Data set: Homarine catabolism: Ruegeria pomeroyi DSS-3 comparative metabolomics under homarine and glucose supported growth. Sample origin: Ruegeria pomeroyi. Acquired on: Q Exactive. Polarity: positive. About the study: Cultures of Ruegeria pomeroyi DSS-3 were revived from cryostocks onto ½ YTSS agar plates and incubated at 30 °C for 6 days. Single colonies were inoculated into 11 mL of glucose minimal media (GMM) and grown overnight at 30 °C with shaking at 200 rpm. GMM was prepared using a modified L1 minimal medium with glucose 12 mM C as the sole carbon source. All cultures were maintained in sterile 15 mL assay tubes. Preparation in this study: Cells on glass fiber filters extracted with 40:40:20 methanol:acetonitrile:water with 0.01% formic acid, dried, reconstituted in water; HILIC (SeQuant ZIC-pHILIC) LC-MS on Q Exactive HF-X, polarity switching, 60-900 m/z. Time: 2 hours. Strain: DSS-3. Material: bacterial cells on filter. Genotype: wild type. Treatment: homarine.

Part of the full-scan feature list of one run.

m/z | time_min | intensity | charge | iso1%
216.0955 | 15.76 | 1.7e4 | - | -
236.8989 | 15.79 | 1.6e4 | - | -
150.1126 | 15.82 | 2.4e4 | - | -
141.0005 | 15.84 | 8.1e4 | - | -
123.0405 | 15.86 | 1.7e5 | - | -
218.9365 | 15.86 | 3.9e4 | - | -
149.1122 | 15.86 | 3.6e4 | - | -
142.9481 | 15.87 | 6.5e4 | - | -
201.1023 | 15.90 | 5.0e4 | - | -
136.9499 | 15.90 | 3.0e4 | - | -
166.1390 | 15.90 | 2.5e4 | - | -
134.0935 | 15.90 | 2.0e4 | - | -
124.0414 | 15.92 | 2.2e4 | - | -
164.1262 | 15.94 | 6.1e4 | - | -
242.9074 | 15.94 | 2.1e4 | - | -
100.0762 | 16.08 | 1.1e5 | - | -
166.1356 | 16.08 | 8.0e4 | - | -
151.0867 | 16.08 | 1.7e4 | - | -
95.0245 | 16.11 | 7.6e4 | - | -
136.1122 | 16.16 | 1.2e5 | - | -
140.9591 | 16.16 | 3.5e4 | - | -
160.9015 | 16.19 | 2.5e4 | - | -
62.9825 | 16.21 | 1.3e5 | - | -
250.8918 | 16.21 | 1.9e4 | - | -
252.0456 | 16.23 | 3.2e4 | - | -
135.1017 | 16.24 | 1.7e4 | - | -
315.9204 | 16.26 | 2.6e4 | - | -
123.0405 | 16.29 | 1.8e5 | - | -
80.0501 | 16.29 | 1.1e5 | - | -
63.0642 | 16.29 | 2.4e4 | - | -
220.8871 | 16.29 | 1.7e4 | - | -
184.9200 | 16.31 | 2.2e4 | - | -
84.0643 | 16.34 | 8.9e4 | - | -
62.9825 | 16.37 | 1.3e5 | - | -
234.9178 | 16.40 | 3.8e4 | - | -
300.8849 | 16.40 | 2.3e4 | - | -
275.9279 | 16.40 | 2.2e4 | - | -
136.9498 | 16.42 | 2.8e4 | - | -
84.9119 | 16.43 | 1.9e4 | - | -
164.9300 | 16.45 | 4.8e4 | - | -
186.9441 | 16.45 | 3.3e4 | - | -
277.0978 | 16.45 | 2.2e4 | - | -
78.9563 | 16.51 | 5.7e4 | - | -
144.1384 | 16.63 | 1.8e4 | - | -
879.2509 | 16.64 | 2.5e4 | - | -
61.0422 | 16.64 | 2.0e4 | - | -
857.2699 | 16.66 | 5.9e4 | 1 | 46
218.9843 | 16.69 | 2.5e4 | - | -
240.9183 | 16.72 | 2.3e4 | - | -
131.1180 | 16.74 | 1.9e4 | - | -
178.9030 | 16.77 | 2.4e4 | - | -
136.1122 | 16.82 | 1.2e5 | - | -
204.1344 | 16.84 | 4.5e4 | - | -
676.2070 | 16.84 | 2.2e4 | - | -
141.1135 | 16.87 | 1.6e5 | - | -
98.0718 | 16.87 | 1.6e5 | - | -
97.0765 | 16.87 | 1.5e5 | - | -
176.1395 | 16.87 | 1.3e5 | - | -
69.0455 | 16.87 | 1.1e5 | - | -
103.0870 | 16.87 | 1.0e5 | - | -
91.0508 | 16.87 | 1.0e5 | - | -
85.0766 | 16.87 | 8.8e4 | - | -
89.0715 | 16.87 | 8.2e4 | - | -
117.0662 | 16.87 | 8.1e4 | - | -
102.0666 | 16.87 | 7.5e4 | - | -
111.0920 | 16.87 | 7.2e4 | - | -
126.1028 | 16.87 | 6.4e4 | - | -
117.1026 | 16.87 | 5.8e4 | - | -
262.8879 | 16.87 | 5.7e4 | - | -
100.0874 | 16.87 | 5.6e4 | - | -
112.0873 | 16.87 | 5.4e4 | - | -
89.0352 | 16.87 | 5.3e4 | - | -
115.0869 | 16.87 | 5.1e4 | - | -
126.0664 | 16.87 | 4.7e4 | - | -
100.0510 | 16.87 | 4.5e4 | - | -
131.0817 | 16.87 | 4.3e4 | - | -
117.1138 | 16.87 | 3.9e4 | - | -
129.1024 | 16.87 | 3.0e4 | - | -
147.0765 | 16.87 | 2.7e4 | - | -
130.9667 | 16.87 | 1.8e4 | - | -
180.1091 | 16.87 | 1.7e4 | - | -
138.0914 | 16.88 | 5.8e4 | - | -
654.2257 | 16.90 | 3.8e4 | 1 | 46
165.0674 | 16.90 | 3.7e4 | - | -
123.1171 | 16.90 | 1.7e4 | - | -
216.0954 | 16.92 | 1.6e4 | - | -
144.9275 | 16.95 | 1.8e5 | - | -
218.1500 | 16.95 | 1.5e5 | 1 | 9
88.0763 | 16.95 | 1.1e5 | - | -
107.0608 | 16.95 | 1.6e4 | - | -
168.9461 | 16.96 | 4.4e4 | - | -
240.1319 | 16.96 | 4.0e4 | - | -
112.0621 | 16.96 | 3.3e4 | - | -
120.0559 | 16.98 | 1.7e4 | - | -
62.9825 | 17.01 | 1.4e5 | - | -
217.9502 | 17.08 | 2.3e4 | - | -
141.0005 | 17.17 | 8.5e4 | - | -
218.8956 | 17.19 | 3.3e4 | - | -
216.0951 | 17.19 | 1.6e4 | - | -
268.8934 | 17.24 | 3.0e4 | - | -
136.9499 | 17.25 | 3.2e4 | - | -
133.0973 | 17.27 | 7.1e4 | - | -
76.0764 | 17.32 | 6.3e4 | - | -
116.0709 | 17.33 | 5.6e4 | - | -
108.0578 | 17.35 | 1.9e4 | - | -
279.1591 | 17.37 | 3.2e4 | - | -
420.3318 | 17.45 | 1.7e4 | - | -
88.0763 | 17.51 | 1.1e5 | - | -
141.0005 | 17.53 | 8.9e4 | - | -
152.0919 | 17.53 | 1.6e4 | - | -
105.1108 | 17.54 | 3.7e4 | - | -
60.0582 | 17.62 | 2.0e5 | - | -
60.0582 | 17.69 | 1.9e5 | - | -
156.0769 | 17.75 | 6.7e4 | - | -
136.9499 | 17.78 | 3.2e4 | - | -
125.0824 | 17.81 | 3.3e4 | - | -
115.1233 | 17.83 | 2.9e4 | - | -
60.0582 | 17.85 | 2.1e5 | - | -
478.8650 | 17.98 | 2.0e4 | - | -
375.9378 | 17.98 | 2.0e4 | - | -
286.2488 | 17.99 | 2.5e4 | - | -
416.8614 | 18.02 | 1.8e4 | - | -
400.8875 | 18.04 | 9.3e4 | - | -
158.0772 | 18.04 | 3.9e4 | - | -
93.0578 | 18.07 | 1.8e4 | - | -
165.0708 | 18.10 | 1.8e4 | - | -
401.8870 | 18.14 | 2.4e4 | - | -
469.9382 | 18.15 | 2.8e4 | - | -
62.9825 | 18.18 | 1.2e5 | - | -
399.8909 | 18.22 | 2.6e4 | - | -
422.8692 | 18.23 | 2.0e4 | - | -
108.0812 | 18.25 | 3.6e4 | - | -
304.8995 | 18.28 | 1.7e4 | - | -
322.9101 | 18.30 | 4.3e4 | - | -
474.8937 | 18.30 | 3.2e4 | - | -
141.0005 | 18.31 | 9.3e4 | - | -
396.9161 | 18.31 | 6.7e4 | - | -
392.2874 | 18.31 | 2.0e4 | - | -
164.0069 | 18.31 | 1.7e4 | - | -
124.0413 | 18.33 | 2.9e4 | - | -
111.0687 | 18.36 | 1.3e5 | - | -
60.0582 | 18.38 | 2.2e5 | - | -
382.8768 | 18.41 | 2.2e4 | - | -
74.0608 | 18.44 | 8.3e4 | - | -
102.0918 | 18.51 | 6.3e4 | - | -
61.0422 | 18.51 | 2.5e4 | - | -
162.0087 | 18.53 | 3.2e4 | - | -
397.9147 | 18.72 | 1.8e4 | - | -
141.0004 | 18.82 | 1.1e5 | - | -
216.0954 | 18.82 | 2.0e4 | - | -
215.0885 | 18.82 | 2.0e4 | - | -
95.0497 | 18.95 | 6.0e4 | - | -
269.1252 | 19.00 | 1.1e5 | 1 | 12
500.8898 | 19.11 | 1.6e4 | - | -
391.9606 | 19.16 | 5.9e4 | - | -
60.0582 | 19.32 | 2.0e5 | - | -
124.0759 | 19.36 | 3.0e4 | - | -
320.9689 | 19.50 | 1.7e4 | - | -
111.0687 | 19.52 | 1.0e5 | - | -
77.0426 | 19.55 | 1.2e5 | - | -
84.0814 | 19.57 | 2.2e4 | - | -
120.0907 | 19.57 | 1.8e4 | - | -
147.1128 | 19.58 | 9.0e4 | - | -
125.0823 | 19.58 | 3.5e4 | - | -
95.0496 | 19.60 | 6.8e4 | - | -
130.0864 | 19.60 | 5.5e4 | - | -
98.0718 | 19.63 | 7.4e4 | - | -
392.9601 | 19.68 | 1.9e4 | - | -
119.0834 | 19.70 | 2.1e4 | - | -
105.0427 | 19.74 | 3.2e4 | - | -
60.0674 | 19.78 | 3.8e4 | - | -
124.0413 | 19.78 | 3.4e4 | - | -
61.0422 | 19.78 | 2.7e4 | - | -
244.9328 | 19.79 | 2.7e4 | - | -
60.0582 | 19.86 | 2.0e5 | - | -
395.9195 | 19.86 | 1.8e4 | - | -
116.0022 | 19.96 | 3.8e4 | - | -
60.0582 | 19.97 | 2.2e5 | - | -
112.0621 | 20.00 | 4.2e4 | - | -
79.0384 | 20.13 | 1.7e4 | - | -
60.0582 | 20.25 | 2.2e5 | - | -
73.0403 | 20.26 | 8.5e4 | - | -
92.0374 | 20.31 | 1.7e5 | - | -
216.0951 | 20.33 | 1.8e4 | - | -
138.1052 | 20.36 | 3.2e4 | - | -
321.9137 | 20.38 | 1.6e4 | - | -
193.1588 | 20.39 | 1.6e4 | - | -
125.0381 | 20.41 | 4.5e4 | - | -
178.0579 | 20.41 | 1.7e4 | - | -
74.0607 | 20.46 | 9.4e4 | - | -
60.0673 | 20.47 | 4.2e4 | - | -
390.9640 | 20.47 | 2.0e4 | - | -
457.8790 | 20.49 | 2.1e4 | - | -
138.1053 | 20.50 | 4.9e4 | - | -
75.0560 | 20.54 | 1.3e5 | - | -
88.0763 | 20.55 | 1.0e5 | - | -
176.1223 | 20.55 | 5.9e4 | - | -
75.0763 | 20.55 | 1.8e4 | - | -
138.1054 | 20.58 | 6.1e4 | - | -
186.1853 | 20.58 | 1.6e4 | - | -
184.1302 | 20.60 | 1.1e5 | - | -
207.1093 | 20.60 | 9.9e4 | - | -
165.0709 | 20.60 | 2.1e4 | - | -
138.0914 | 20.61 | 6.5e4 | - | -
187.1315 | 20.61 | 3.8e4 | - | -
229.1171 | 20.61 | 2.8e4 | - | -
122.0847 | 20.63 | 4.4e4 | - | -
92.0374 | 20.66 | 1.6e5 | - | -
138.1054 | 20.68 | 5.7e4 | - | -
222.1125 | 20.68 | 2.1e4 | - | -
167.1035 | 20.69 | 5.5e4 | - | -
229.0912 | 20.71 | 3.5e4 | - | -
226.1802 | 20.71 | 2.7e4 | - | -
264.1007 | 20.71 | 1.9e4 | - | -
256.2635 | 20.71 | 1.7e4 | - | -
60.0674 | 20.73 | 4.1e4 | - | -
164.1364 | 20.73 | 2.1e4 | - | -
61.0615 | 20.73 | 1.9e4 | - | -
62.9825 | 20.74 | 1.2e5 | - | -
244.1908 | 20.74 | 2.1e4 | - | -
143.0396 | 20.77 | 1.0e5 | - | -
124.0413 | 20.77 | 3.9e4 | - | -
352.2594 | 20.77 | 2.3e4 | - | -
92.0375 | 20.79 | 1.5e5 | - | -
183.1016 | 20.82 | 1.7e4 | - | -
61.0422 | 20.84 | 2.6e4 | - | -
140.0818 | 20.92 | 4.2e4 | - | -
112.0619 | 21.00 | 1.1e5 | - | -
70.0658 | 21.00 | 6.2e4 | - | -
120.0558 | 21.00 | 3.8e4 | - | -
60.0582 | 21.01 | 2.0e5 | - | -
101.0714 | 21.01 | 1.5e5 | - | -
100.0762 | 21.01 | 1.3e5 | - | -
72.0815 | 21.01 | 1.2e5 | - | -
95.0609 | 21.01 | 8.5e4 | - | -
96.0561 | 21.01 | 3.7e4 | - | -
60.0673 | 21.01 | 3.5e4 | - | -
86.0970 | 21.01 | 1.7e4 | - | -
150.1026 | 21.01 | 1.7e4 | - | -
97.0514 | 21.01 | 1.6e4 | - | -
107.0608 | 21.03 | 1.8e4 | - | -
101.1078 | 21.06 | 2.3e4 | - | -
70.0407 | 21.06 | 1.6e4 | - | -
60.0582 | 21.07 | 2.2e5 | - | -
73.0767 | 21.14 | 3.6e4 | - | -
216.0953 | 21.15 | 2.3e4 | - | -
60.0582 | 21.23 | 2.2e5 | - | -
137.0710 | 21.23 | 2.0e4 | - | -
118.1229 | 21.25 | 3.9e4 | - | -
136.9498 | 21.28 | 4.0e4 | - | -
344.8921 | 21.28 | 1.6e4 | - | -
179.0353 | 21.30 | 2.2e4 | - | -
122.5473 | 21.41 | 2.5e4 | - | -
81.0454 | 21.43 | 3.5e4 | - | -
183.9393 | 21.46 | 1.7e4 | - | -
222.9655 | 21.47 | 2.9e4 | 1 | 22
259.9164 | 21.57 | 2.3e4 | - | -
60.0674 | 21.65 | 3.2e4 | - | -
84.0571 | 21.68 | 3.2e4 | - | -
60.0674 | 21.80 | 3.2e4 | - | -
216.0953 | 21.83 | 2.2e4 | - | -
250.0510 | 21.91 | 1.6e4 | - | -
125.0381 | 21.92 | 3.9e4 | - | -
96.9578 | 22.02 | 7.7e4 | - | -
128.1072 | 22.02 | 1.8e4 | - | -
136.9499 | 22.13 | 4.5e4 | - | -
216.0952 | 22.13 | 2.3e4 | - | -
60.0582 | 22.20 | 2.1e5 | - | -
125.0381 | 22.20 | 4.3e4 | - | -
256.1010 | 22.23 | 1.5e5 | - | -
164.0820 | 22.23 | 1.7e4 | - | -
60.0674 | 22.29 | 3.1e4 | - | -
218.9365 | 22.31 | 2.1e4 | - | -
177.0547 | 22.32 | 1.1e5 | - | -
119.0606 | 22.34 | 1.7e4 | - | -
278.9031 | 22.40 | 2.6e4 | - | -
75.0560 | 22.45 | 1.4e5 | - | -
60.0673 | 22.51 | 3.0e4 | - | -
60.0582 | 22.53 | 2.2e5 | - | -
107.0608 | 22.55 | 1.8e4 | - | -
112.0621 | 22.56 | 4.5e4 | - | -
184.9201 | 22.56 | 1.6e4 | - | -
223.0965 | 22.58 | 1.0e5 | 1 | 17
120.0559 | 22.58 | 1.9e4 | - | -
101.0714 | 22.59 | 1.6e5 | - | -
60.0673 | 22.59 | 3.6e4 | - | -
64.0165 | 22.64 | 1.2e5 | - | -
100.0762 | 22.66 | 1.2e5 | - | -
168.9461 | 22.71 | 4.5e4 | - | -
130.9667 | 22.71 | 1.7e4 | - | -
62.9825 | 22.72 | 1.5e5 | - | -
105.0428 | 22.74 | 2.9e4 | - | -
60.0671 | 22.75 | 2.9e4 | - | -
160.9015 | 22.75 | 1.7e4 | - | -
101.0714 | 22.79 | 1.7e5 | - | -
240.9567 | 22.79 | 2.5e4 | - | -
333.0555 | 22.79 | 1.8e4 | - | -
164.9206 | 22.80 | 4.6e4 | - | -
234.9178 | 22.80 | 3.0e4 | - | -
140.9591 | 22.80 | 2.2e4 | - | -
315.9204 | 22.80 | 2.1e4 | - | -
60.0673 | 22.82 | 3.2e4 | - | -
239.9226 | 22.87 | 1.9e4 | - | -
136.9499 | 22.90 | 6.1e4 | - | -
220.9255 | 22.99 | 3.3e4 | - | -
101.0714 | 23.01 | 1.6e5 | - | -
60.0673 | 23.01 | 3.0e4 | - | -
219.9296 | 23.04 | 2.9e4 | - | -
215.9736 | 23.06 | 1.8e4 | - | -
161.9989 | 23.07 | 1.6e4 | - | -
212.9861 | 23.09 | 6.2e4 | - | -
186.9120 | 23.09 | 1.6e4 | - | -
165.0674 | 23.12 | 5.8e4 | - | -
130.9330 | 23.12 | 3.1e4 | - | -
136.9499 | 23.13 | 8.7e4 | - | -
142.9481 | 23.13 | 6.1e4 | - | -
297.9602 | 23.13 | 5.1e4 | - | -
217.9502 | 23.13 | 5.1e4 | - | -
237.0010 | 23.13 | 2.0e4 | - | -
153.9578 | 23.13 | 1.9e4 | - | -
260.0107 | 23.13 | 1.8e4 | - | -
343.8955 | 23.13 | 1.8e4 | - | -
219.9829 | 23.15 | 2.9e4 | - | -
163.0329 | 23.15 | 2.8e4 | - | -
303.9029 | 23.17 | 2.1e4 | - | -
112.9316 | 23.17 | 1.6e4 | - | -
203.9558 | 23.18 | 1.6e5 | - | -
125.0381 | 23.18 | 6.9e4 | - | -
179.0104 | 23.18 | 5.9e4 | - | -
60.0673 | 23.18 | 3.0e4 | - | -
140.9715 | 23.18 | 1.8e4 | - | -
160.9014 | 23.18 | 1.6e4 | - | -
186.9441 | 23.20 | 6.7e4 | - | -
273.9601 | 23.20 | 3.9e4 | - | -
261.9462 | 23.20 | 2.6e4 | - | -
304.9369 | 23.21 | 9.0e4 | - | -
122.0065 | 23.21 | 7.7e4 | - | -
370.9822 | 23.21 | 2.7e4 | - | -
202.9218 | 23.23 | 2.1e5 | - | -
61.0491 | 23.23 | 2.0e5 | - | -
284.8671 | 23.23 | 2.3e4 | - | -
177.9765 | 23.23 | 1.7e4 | - | -
120.9725 | 23.25 | 6.7e4 | - | -
218.9488 | 23.26 | 1.9e4 | - | -
75.0560 | 23.29 | 1.5e5 | - | -
197.0087 | 23.29 | 7.4e4 | - | -
138.0663 | 23.29 | 2.6e4 | - | -
340.9151 | 23.31 | 2.5e4 | - | -
251.9783 | 23.31 | 2.3e4 | - | -
197.0170 | 23.32 | 8.2e4 | - | -
164.9301 | 23.32 | 4.1e4 | - | -
127.0504 | 23.32 | 1.8e4 | - | -
125.0380 | 23.34 | 6.1e4 | - | -
274.9941 | 23.34 | 3.5e4 | - | -
239.0275 | 23.34 | 2.1e4 | - | -
239.9323 | 23.36 | 3.7e4 | - | -
89.0603 | 23.37 | 1.6e4 | - | -
218.9842 | 23.39 | 4.7e4 | - | -
221.0170 | 23.39 | 3.7e4 | - | -
60.0674 | 23.39 | 2.6e4 | - | -
145.9344 | 23.39 | 1.6e4 | - | -
111.0557 | 23.42 | 7.2e4 | - | -
257.9677 | 23.42 | 3.0e4 | - | -
413.8845 | 23.42 | 1.7e4 | - | -
335.9449 | 23.43 | 1.7e4 | - | -
256.9836 | 23.45 | 2.9e4 | - | -
184.0374 | 23.45 | 2.2e4 | - | -
432.8879 | 23.45 | 1.6e4 | - | -
92.0375 | 23.48 | 3.2e4 | - | -
438.8415 | 23.48 | 1.8e4 | - | -
100.0762 | 23.50 | 1.3e5 | - | -
375.9376 | 23.50 | 4.9e4 | - | -
452.8814 | 23.50 | 4.1e4 | - | -
255.9417 | 23.50 | 1.6e4 | - | -
280.9837 | 23.51 | 2.4e4 | - | -
186.9610 | 23.51 | 1.7e4 | - | -
437.9254 | 23.51 | 1.6e4 | - | -
127.0501 | 23.53 | 1.9e4 | - | -
104.9082 | 23.55 | 1.7e4 | - | -
86.0607 | 23.56 | 1.1e5 | - | -
154.9479 | 23.56 | 1.7e4 | - | -
181.9389 | 23.59 | 5.1e4 | - | -
373.9454 | 23.59 | 3.1e4 | - | -
199.9495 | 23.59 | 2.9e4 | - | -
158.1176 | 23.59 | 2.0e4 | - | -
185.9406 | 23.59 | 1.9e4 | - | -
393.9480 | 23.59 | 1.6e4 | - | -
113.0713 | 23.61 | 1.5e5 | - | -
222.9655 | 23.61 | 3.3e4 | - | -
183.9394 | 23.61 | 1.8e4 | - | -
77.0394 | 23.61 | 1.7e4 | - | -
346.9820 | 23.63 | 4.0e4 | - | -
352.9213 | 23.63 | 2.0e4 | - | -
336.8593 | 23.63 | 1.8e4 | - | -
375.9255 | 23.63 | 1.6e4 | - | -
143.0109 | 23.64 | 3.7e4 | - | -
334.0896 | 23.64 | 1.7e4 | - | -
124.0414 | 23.66 | 6.1e4 | - | -
351.9376 | 23.66 | 5.3e4 | - | -
150.0914 | 23.66 | 1.7e4 | - | -
